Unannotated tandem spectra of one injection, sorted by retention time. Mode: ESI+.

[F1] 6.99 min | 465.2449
| # | ProductMz | RA |
| ---: | ---: | ---: |
| 1 | 465.2450 | 100 |
| 2 | 335.1800 | 16 |
| 3 | 327.2953 | 15 |
| 4 | 84.0632 | 13 |
| 5 | 307.1378 | 12 |
| 6 | 107.0829 | 12 |
| 7 | 102.0984 | 11 |
| 8 | 260.9049 | 10 |
| 9 | 184.0679 | 10 |
| 10 | 427.2689 | 10 |
| 11 | 461.4299 | 10 |
| 12 | 265.2673 | 9 |
| 13 | 333.2369 | 9 |
| 14 | 130.8873 | 9 |
| 15 | 353.1949 | 8 |
| 16 | 284.2938 | 8 |
| 17 | 307.9186 | 8 |
| 18 | 169.0195 | 8 |

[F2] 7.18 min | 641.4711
| # | ProductMz | RA |
| ---: | ---: | ---: |
| 1 | 343.2216 | 100 |
| 2 | 344.2146 | 20 |
| 3 | 433.3185 | 15 |
| 4 | 355.1781 | 15 |
| 5 | 157.0094 | 14 |
| 6 | 184.0681 | 14 |
| 7 | 588.4036 | 14 |
| 8 | 339.0760 | 14 |
| 9 | 546.4201 | 14 |
| 10 | 129.0993 | 13 |
| 11 | 376.2203 | 13 |
| 12 | 564.4420 | 13 |
| 13 | 208.8194 | 13 |
| 14 | 199.0744 | 12 |
| 15 | 526.0839 | 12 |
| 16 | 228.2054 | 12 |
| 17 | 321.2383 | 12 |
| 18 | 325.1156 | 12 |

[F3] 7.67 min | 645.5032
| # | ProductMz | RA |
| ---: | ---: | ---: |
| 1 | 345.2385 | 100 |
| 2 | 346.2383 | 31 |
| 3 | 347.2530 | 18 |
| 4 | 343.2202 | 15 |
| 5 | 343.9215 | 15 |
| 6 | 381.2846 | 13 |
| 7 | 453.1800 | 11 |
| 8 | 163.1104 | 11 |
| 9 | 227.1168 | 11 |
| 10 | 344.2174 | 10 |
| 11 | 184.0806 | 10 |
| 12 | 346.1961 | 10 |
| 13 | 199.0493 | 9 |
| 14 | 332.0883 | 9 |
| 15 | 388.1976 | 9 |
| 16 | 382.9983 | 8 |
| 17 | 329.2580 | 8 |
| 18 | 337.1208 | 8 |

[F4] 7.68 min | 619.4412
| # | ProductMz | RA |
| ---: | ---: | ---: |
| 1 | 323.2543 | 100 |
| 2 | 321.2388 | 52 |
| 3 | 320.2278 | 24 |
| 4 | 319.2234 | 23 |
| 5 | 540.0040 | 22 |
| 6 | 619.4376 | 21 |
| 7 | 322.2453 | 15 |
| 8 | 393.9778 | 10 |
| 9 | 455.9984 | 8 |
| 10 | 477.9956 | 8 |
| 11 | 413.9694 | 7 |
| 12 | 125.1304 | 6 |
| 13 | 125.9968 | 6 |
| 14 | 416.0084 | 6 |
| 15 | 359.2623 | 6 |
| 16 | 531.3453 | 5 |
| 17 | 465.3506 | 5 |
| 18 | 336.9456 | 5 |

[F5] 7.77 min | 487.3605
| # | ProductMz | RA |
| ---: | ---: | ---: |
| 1 | 487.3587 | 100 |
| 2 | 138.0769 | 14 |
| 3 | 184.0756 | 14 |
| 4 | 358.1477 | 13 |
| 5 | 396.1713 | 12 |
| 6 | 229.0952 | 11 |
| 7 | 107.9653 | 11 |
| 8 | 371.1695 | 11 |
| 9 | 431.2398 | 11 |
| 10 | 145.0631 | 10 |
| 11 | 315.1855 | 10 |
| 12 | 345.2460 | 10 |
| 13 | 343.3833 | 10 |
| 14 | 263.2320 | 10 |
| 15 | 147.1198 | 9 |
| 16 | 264.2618 | 9 |
| 17 | 164.9178 | 9 |
| 18 | 133.0913 | 8 |

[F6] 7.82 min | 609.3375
| # | ProductMz | RA |
| ---: | ---: | ---: |
| 1 | 609.3408 | 100 |
| 2 | 95.0886 | 10 |
| 3 | 83.0711 | 9 |
| 4 | 321.2517 | 8 |
| 5 | 340.3287 | 7 |
| 6 | 270.9275 | 7 |
| 7 | 370.9448 | 7 |
| 8 | 131.0694 | 7 |
| 9 | 184.0700 | 7 |
| 10 | 467.3721 | 7 |
| 11 | 341.2980 | 6 |
| 12 | 159.0784 | 6 |
| 13 | 337.2443 | 6 |
| 14 | 429.0954 | 6 |
| 15 | 425.3975 | 6 |
| 16 | 98.9852 | 6 |
| 17 | 173.1170 | 6 |
| 18 | 343.2061 | 6 |

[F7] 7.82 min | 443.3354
| # | ProductMz | RA |
| ---: | ---: | ---: |
| 1 | 443.3339 | 100 |
| 2 | 126.0948 | 16 |
| 3 | 368.3345 | 12 |
| 4 | 381.2219 | 12 |
| 5 | 153.1279 | 12 |
| 6 | 102.0904 | 11 |
| 7 | 123.1193 | 11 |
| 8 | 164.0890 | 11 |
| 9 | 104.0926 | 10 |
| 10 | 283.2592 | 10 |
| 11 | 134.1205 | 10 |
| 12 | 441.4095 | 10 |
| 13 | 125.0946 | 9 |
| 14 | 186.9465 | 9 |
| 15 | 244.2676 | 9 |
| 16 | 257.0854 | 9 |
| 17 | 427.9309 | 9 |
| 18 | 341.3212 | 8 |

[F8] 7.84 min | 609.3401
| # | ProductMz | RA |
| ---: | ---: | ---: |
| 1 | 609.3407 | 100 |
| 2 | 341.3345 | 12 |
| 3 | 184.0714 | 11 |
| 4 | 139.0502 | 10 |
| 5 | 314.8995 | 9 |
| 6 | 336.1139 | 8 |
| 7 | 142.1071 | 8 |
| 8 | 322.2603 | 8 |
| 9 | 301.1512 | 8 |
| 10 | 309.3788 | 8 |
| 11 | 322.2331 | 7 |
| 12 | 311.2451 | 7 |
| 13 | 321.2391 | 7 |
| 14 | 469.3730 | 7 |
| 15 | 607.3494 | 7 |
| 16 | 189.1219 | 7 |
| 17 | 590.3870 | 7 |
| 18 | 463.2342 | 6 |

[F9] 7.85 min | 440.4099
| # | ProductMz | RA |
| ---: | ---: | ---: |
| 1 | 440.4074 | 100 |
| 2 | 340.3255 | 66 |
| 3 | 283.2602 | 63 |
| 4 | 102.0905 | 56 |
| 5 | 252.9652 | 54 |
| 6 | 141.0758 | 53 |
| 7 | 341.3209 | 52 |
| 8 | 109.0648 | 46 |
| 9 | 283.3196 | 41 |
| 10 | 141.1348 | 40 |
| 11 | 284.3042 | 40 |
| 12 | 168.1989 | 39 |
| 13 | 212.1300 | 38 |
| 14 | 178.9881 | 38 |
| 15 | 184.0709 | 37 |
| 16 | 351.1548 | 36 |
| 17 | 169.1748 | 36 |
| 18 | 321.2368 | 36 |

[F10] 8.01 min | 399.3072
| # | ProductMz | RA |
| ---: | ---: | ---: |
| 1 | 399.3047 | 100 |
| 2 | 264.2702 | 21 |
| 3 | 121.0961 | 14 |
| 4 | 106.0630 | 14 |
| 5 | 327.1721 | 14 |
| 6 | 341.3231 | 14 |
| 7 | 397.2889 | 13 |
| 8 | 79.0587 | 12 |
| 9 | 352.2877 | 12 |
| 10 | 337.2259 | 11 |
| 11 | 151.1638 | 11 |
| 12 | 149.0208 | 11 |
| 13 | 215.0902 | 11 |
| 14 | 296.0123 | 11 |
| 15 | 312.1994 | 11 |
| 16 | 184.0702 | 11 |
| 17 | 235.1274 | 10 |
| 18 | 344.3264 | 10 |

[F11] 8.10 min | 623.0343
| # | ProductMz | RA |
| ---: | ---: | ---: |
| 1 | 540.0043 | 100 |
| 2 | 623.0263 | 59 |
| 3 | 475.9847 | 46 |
| 4 | 331.9515 | 31 |
| 5 | 541.0026 | 29 |
| 6 | 219.1883 | 26 |
| 7 | 340.3581 | 25 |
| 8 | 232.9259 | 23 |
| 9 | 441.7798 | 22 |
| 10 | 282.2731 | 22 |
| 11 | 479.0047 | 22 |
| 12 | 244.1526 | 21 |
| 13 | 214.8922 | 21 |
| 14 | 392.2534 | 20 |
| 15 | 275.2307 | 20 |
| 16 | 478.0641 | 20 |
| 17 | 256.2224 | 20 |
| 18 | 265.2757 | 19 |

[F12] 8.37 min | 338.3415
| # | ProductMz | RA |
| ---: | ---: | ---: |
| 1 | 224.1289 | 100 |
| 2 | 150.0909 | 41 |
| 3 | 225.1292 | 32 |
| 4 | 336.2504 | 19 |
| 5 | 205.2071 | 16 |
| 6 | 118.9751 | 14 |
| 7 | 254.8308 | 14 |
| 8 | 109.1005 | 13 |
| 9 | 137.1145 | 10 |
| 10 | 188.9196 | 10 |
| 11 | 110.0966 | 9 |
| 12 | 224.1843 | 9 |
| 13 | 307.1695 | 9 |
| 14 | 195.0859 | 8 |
| 15 | 217.1449 | 7 |
| 16 | 217.1918 | 7 |
| 17 | 224.7889 | 5 |

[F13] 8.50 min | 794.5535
| # | ProductMz | RA |
| ---: | ---: | ---: |
| 1 | 184.0746 | 100 |
| 2 | 536.4370 | 56 |
| 3 | 606.5548 | 38 |
| 4 | 651.5304 | 35 |
| 5 | 635.5165 | 28 |
| 6 | 617.5040 | 25 |
| 7 | 495.4068 | 25 |
| 8 | 676.4448 | 23 |
| 9 | 618.5247 | 22 |
| 10 | 655.5580 | 18 |
| 11 | 186.0861 | 18 |
| 12 | 636.4362 | 18 |
| 13 | 138.1679 | 17 |
| 14 | 758.5621 | 16 |
| 15 | 607.5587 | 15 |
| 16 | 496.4090 | 15 |
| 17 | 147.1125 | 15 |
| 18 | 233.2204 | 15 |

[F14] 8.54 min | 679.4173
| # | ProductMz | RA |
| ---: | ---: | ---: |
| 1 | 679.4172 | 100 |
| 2 | 184.0728 | 16 |
| 3 | 349.2686 | 15 |
| 4 | 677.3975 | 11 |
| 5 | 353.2658 | 8 |
| 6 | 551.3325 | 7 |
| 7 | 380.2878 | 6 |
| 8 | 268.1289 | 6 |
| 9 | 537.4982 | 6 |
| 10 | 379.2802 | 6 |
| 11 | 518.4993 | 6 |
| 12 | 495.2674 | 5 |
| 13 | 496.2790 | 5 |
| 14 | 217.1508 | 4 |
| 15 | 325.2098 | 4 |
| 16 | 595.5715 | 4 |
| 17 | 521.9387 | 4 |
| 18 | 223.0964 | 4 |

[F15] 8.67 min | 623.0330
| # | ProductMz | RA |
| ---: | ---: | ---: |
| 1 | 623.0355 | 100 |
| 2 | 540.0069 | 94 |
| 3 | 264.2674 | 60 |
| 4 | 558.0231 | 45 |
| 5 | 478.8773 | 32 |
| 6 | 166.0940 | 31 |
| 7 | 457.9908 | 30 |
| 8 | 541.0312 | 28 |
| 9 | 382.9512 | 28 |
| 10 | 204.0724 | 27 |
| 11 | 209.0491 | 26 |
| 12 | 353.2587 | 26 |
| 13 | 387.3282 | 26 |
| 14 | 293.2249 | 25 |
| 15 | 282.2776 | 25 |
| 16 | 477.9884 | 25 |
| 17 | 89.0581 | 24 |
| 18 | 413.9753 | 24 |

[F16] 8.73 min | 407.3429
| # | ProductMz | RA |
| ---: | ---: | ---: |
| 1 | 407.3409 | 100 |
| 2 | 184.0732 | 39 |
| 3 | 182.0829 | 22 |
| 4 | 264.2658 | 12 |
| 5 | 195.0905 | 11 |
| 6 | 363.4263 | 9 |
| 7 | 196.0971 | 8 |
| 8 | 121.0679 | 8 |
| 9 | 136.0847 | 8 |
| 10 | 86.1078 | 7 |
| 11 | 199.1166 | 6 |
| 12 | 405.3415 | 6 |
| 13 | 401.1024 | 6 |
| 14 | 349.1909 | 5 |
| 15 | 95.0849 | 5 |
| 16 | 124.9992 | 5 |
| 17 | 136.0638 | 5 |
| 18 | 189.1083 | 5 |

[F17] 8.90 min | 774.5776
| # | ProductMz | RA |
| ---: | ---: | ---: |
| 1 | 184.0740 | 100 |
| 2 | 264.2679 | 19 |
| 3 | 266.2883 | 11 |
| 4 | 633.5760 | 11 |
| 5 | 131.0922 | 11 |
| 6 | 496.4088 | 10 |
| 7 | 339.2954 | 10 |
| 8 | 97.1015 | 10 |
| 9 | 158.0921 | 10 |
| 10 | 185.0705 | 10 |
| 11 | 399.1694 | 10 |
| 12 | 619.5145 | 10 |
| 13 | 424.3364 | 9 |
| 14 | 565.4670 | 9 |
| 15 | 80.9720 | 9 |
| 16 | 173.1171 | 9 |
| 17 | 633.6156 | 9 |
| 18 | 128.1073 | 8 |

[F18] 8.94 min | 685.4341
| # | ProductMz | RA |
| ---: | ---: | ---: |
| 1 | 184.0724 | 100 |
| 2 | 685.4376 | 90 |
| 3 | 117.0916 | 12 |
| 4 | 549.4924 | 12 |
| 5 | 125.0020 | 11 |
| 6 | 387.1946 | 11 |
| 7 | 476.1574 | 10 |
| 8 | 354.2677 | 10 |
| 9 | 301.2093 | 10 |
| 10 | 551.4957 | 9 |
| 11 | 603.4257 | 9 |
| 12 | 327.2906 | 9 |
| 13 | 370.3781 | 9 |
| 14 | 499.2600 | 9 |
| 15 | 631.9398 | 9 |
| 16 | 168.0646 | 9 |
| 17 | 149.0231 | 9 |
| 18 | 337.1637 | 9 |

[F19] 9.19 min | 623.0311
| # | ProductMz | RA |
| ---: | ---: | ---: |
| 1 | 623.0337 | 100 |
| 2 | 264.2670 | 65 |
| 3 | 540.0085 | 38 |
| 4 | 282.2810 | 34 |
| 5 | 475.9956 | 26 |
| 6 | 558.0279 | 26 |
| 7 | 184.0738 | 25 |
| 8 | 265.2736 | 23 |
| 9 | 477.9920 | 21 |
| 10 | 394.0862 | 20 |
| 11 | 455.9881 | 20 |
| 12 | 458.0120 | 18 |
| 13 | 253.9872 | 17 |
| 14 | 121.1028 | 17 |
| 15 | 351.2942 | 17 |
| 16 | 340.7285 | 16 |
| 17 | 395.9787 | 16 |
| 18 | 351.9581 | 15 |

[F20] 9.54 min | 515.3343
| # | ProductMz | RA |
| ---: | ---: | ---: |
| 1 | 403.2044 | 100 |
| 2 | 347.1403 | 79 |
| 3 | 404.2106 | 57 |
| 4 | 459.2578 | 41 |
| 5 | 291.0768 | 24 |
| 6 | 292.0770 | 24 |
| 7 | 215.0536 | 23 |
| 8 | 349.1368 | 23 |
| 9 | 348.1455 | 20 |
| 10 | 515.3405 | 16 |
| 11 | 188.1310 | 16 |
| 12 | 253.1014 | 16 |
| 13 | 403.2712 | 15 |
| 14 | 138.0933 | 14 |
| 15 | 258.1516 | 14 |
| 16 | 303.3668 | 14 |
| 17 | 512.4098 | 14 |
| 18 | 283.3033 | 14 |

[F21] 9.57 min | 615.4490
| # | ProductMz | RA |
| ---: | ---: | ---: |
| 1 | 615.4442 | 100 |
| 2 | 311.2945 | 22 |
| 3 | 553.3332 | 17 |
| 4 | 386.2574 | 13 |
| 5 | 101.0708 | 13 |
| 6 | 564.6171 | 12 |
| 7 | 85.1000 | 11 |
| 8 | 241.2112 | 11 |
| 9 | 155.1147 | 11 |
| 10 | 225.1051 | 11 |
| 11 | 438.3069 | 10 |
| 12 | 513.3729 | 10 |
| 13 | 525.2958 | 10 |
| 14 | 574.3035 | 10 |
| 15 | 424.3533 | 10 |
| 16 | 313.2757 | 10 |
| 17 | 113.1315 | 10 |
| 18 | 144.0665 | 10 |

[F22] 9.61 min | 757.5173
| # | ProductMz | RA |
| ---: | ---: | ---: |
| 1 | 184.0740 | 100 |
| 2 | 185.0760 | 16 |
| 3 | 186.1234 | 11 |
| 4 | 215.1421 | 9 |
| 5 | 175.1324 | 8 |
| 6 | 697.4904 | 6 |
| 7 | 244.1590 | 5 |
| 8 | 353.2607 | 5 |
| 9 | 242.2865 | 4 |
| 10 | 133.0912 | 3 |
| 11 | 619.5129 | 3 |
| 12 | 186.1782 | 3 |
| 13 | 423.3461 | 3 |
| 14 | 59.9190 | 3 |
| 15 | 273.1819 | 3 |
| 16 | 563.3750 | 3 |
| 17 | 125.0235 | 3 |
| 18 | 184.0255 | 3 |

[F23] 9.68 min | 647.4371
| # | ProductMz | RA |
| ---: | ---: | ---: |
| 1 | 647.4318 | 100 |
| 2 | 264.2665 | 98 |
| 3 | 644.5818 | 98 |
| 4 | 645.5944 | 55 |
| 5 | 282.2774 | 54 |
| 6 | 630.6212 | 40 |
| 7 | 645.4333 | 28 |
| 8 | 293.2997 | 26 |
| 9 | 87.0455 | 23 |
| 10 | 265.2757 | 23 |
| 11 | 329.1817 | 21 |
| 12 | 534.4925 | 21 |
| 13 | 502.1830 | 21 |
| 14 | 235.8108 | 20 |
| 15 | 644.5372 | 20 |
| 16 | 197.7694 | 19 |
| 17 | 284.2906 | 19 |
| 18 | 629.6039 | 19 |

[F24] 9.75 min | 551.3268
| # | ProductMz | RA |
| ---: | ---: | ---: |
| 1 | 551.3229 | 100 |
| 2 | 264.2678 | 92 |
| 3 | 252.2712 | 25 |
| 4 | 282.2778 | 24 |
| 5 | 278.2875 | 15 |
| 6 | 413.2594 | 15 |
| 7 | 243.2124 | 15 |
| 8 | 234.1119 | 14 |
| 9 | 142.9409 | 14 |
| 10 | 277.2195 | 14 |
| 11 | 279.1657 | 14 |
| 12 | 280.2695 | 14 |
| 13 | 254.1361 | 13 |
| 14 | 262.2457 | 13 |
| 15 | 480.3878 | 13 |
| 16 | 540.0168 | 13 |
| 17 | 218.1477 | 13 |
| 18 | 265.2729 | 13 |

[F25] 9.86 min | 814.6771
| # | ProductMz | RA |
| ---: | ---: | ---: |
| 1 | 184.0743 | 100 |
| 2 | 264.2670 | 27 |
| 3 | 616.6057 | 18 |
| 4 | 185.0840 | 8 |
| 5 | 796.6660 | 7 |
| 6 | 635.6166 | 5 |
| 7 | 97.1016 | 5 |
| 8 | 262.8449 | 5 |
| 9 | 75.8937 | 5 |
| 10 | 252.2647 | 5 |
| 11 | 353.2774 | 5 |
| 12 | 627.5210 | 5 |
| 13 | 212.2081 | 5 |
| 14 | 370.3671 | 5 |
| 15 | 604.6110 | 4 |
| 16 | 278.2772 | 4 |
| 17 | 485.3239 | 4 |
| 18 | 266.2787 | 4 |

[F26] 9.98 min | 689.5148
| # | ProductMz | RA |
| ---: | ---: | ---: |
| 1 | 689.5159 | 100 |
| 2 | 550.4866 | 28 |
| 3 | 549.4867 | 26 |
| 4 | 686.4341 | 22 |
| 5 | 687.4661 | 18 |
| 6 | 687.4181 | 16 |
| 7 | 454.2842 | 16 |
| 8 | 551.4982 | 15 |
| 9 | 167.1022 | 13 |
| 10 | 87.0464 | 13 |
| 11 | 282.3064 | 12 |
| 12 | 672.4820 | 12 |
| 13 | 553.5099 | 12 |
| 14 | 133.0865 | 12 |
| 15 | 408.4323 | 12 |
| 16 | 284.1598 | 11 |
| 17 | 533.4495 | 11 |
| 18 | 184.0745 | 11 |

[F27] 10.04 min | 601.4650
| # | ProductMz | RA |
| ---: | ---: | ---: |
| 1 | 601.4651 | 100 |
| 2 | 101.0987 | 10 |
| 3 | 302.0971 | 10 |
| 4 | 570.8261 | 10 |
| 5 | 371.2782 | 9 |
| 6 | 117.0940 | 9 |
| 7 | 177.1287 | 9 |
| 8 | 301.2167 | 8 |
| 9 | 273.0652 | 8 |
| 10 | 289.2256 | 8 |
| 11 | 595.8478 | 8 |
| 12 | 342.2091 | 8 |
| 13 | 353.1692 | 7 |
| 14 | 448.2673 | 7 |
| 15 | 475.3431 | 7 |
| 16 | 575.4518 | 7 |
| 17 | 109.1001 | 7 |
| 18 | 163.0721 | 7 |

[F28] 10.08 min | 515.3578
| # | ProductMz | RA |
| ---: | ---: | ---: |
| 1 | 513.4134 | 100 |
| 2 | 183.1904 | 8 |
| 3 | 416.7582 | 8 |
| 4 | 96.0953 | 8 |
| 5 | 320.7857 | 7 |
| 6 | 401.2253 | 7 |
| 7 | 283.2621 | 7 |
| 8 | 294.1548 | 7 |
| 9 | 396.2477 | 7 |
| 10 | 453.3879 | 7 |
| 11 | 246.8124 | 7 |
| 12 | 123.1158 | 6 |
| 13 | 97.1054 | 6 |
| 14 | 235.0636 | 6 |
| 15 | 173.1380 | 6 |
| 16 | 257.2575 | 5 |
| 17 | 349.4059 | 5 |
| 18 | 367.3357 | 5 |

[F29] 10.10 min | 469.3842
| # | ProductMz | RA |
| ---: | ---: | ---: |
| 1 | 469.3849 | 100 |
| 2 | 236.1315 | 9 |
| 3 | 167.1743 | 9 |
| 4 | 174.0756 | 9 |
| 5 | 167.0869 | 7 |
| 6 | 197.1688 | 7 |
| 7 | 255.2242 | 7 |
| 8 | 215.1370 | 7 |
| 9 | 79.0534 | 7 |
| 10 | 133.0866 | 7 |
| 11 | 435.4850 | 7 |
| 12 | 415.3188 | 6 |
| 13 | 275.1482 | 6 |
| 14 | 271.9624 | 6 |
| 15 | 300.9681 | 6 |
| 16 | 453.3782 | 6 |
| 17 | 354.8333 | 5 |
| 18 | 466.4182 | 5 |

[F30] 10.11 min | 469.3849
| # | ProductMz | RA |
| ---: | ---: | ---: |
| 1 | 469.3859 | 100 |
| 2 | 163.1507 | 6 |
| 3 | 109.1041 | 6 |
| 4 | 144.0782 | 5 |
| 5 | 385.3392 | 5 |
| 6 | 112.0977 | 5 |
| 7 | 323.6509 | 5 |
| 8 | 461.2806 | 5 |
| 9 | 343.2392 | 5 |
| 10 | 303.7332 | 5 |
| 11 | 390.9866 | 5 |
| 12 | 399.6539 | 5 |
| 13 | 120.0811 | 4 |
| 14 | 179.1742 | 4 |
| 15 | 223.1050 | 4 |
| 16 | 467.2255 | 4 |
| 17 | 467.3747 | 4 |
| 18 | 381.7459 | 4 |

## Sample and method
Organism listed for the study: Homo sapiens
Mass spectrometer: maXis
Preparation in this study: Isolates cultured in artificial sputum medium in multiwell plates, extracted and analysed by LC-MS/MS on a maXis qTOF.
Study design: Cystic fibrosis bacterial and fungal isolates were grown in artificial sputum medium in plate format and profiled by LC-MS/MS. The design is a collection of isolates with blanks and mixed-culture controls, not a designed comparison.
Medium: artificial sputum medium
Material: culture
Study: CF Strains ASM Media
Repository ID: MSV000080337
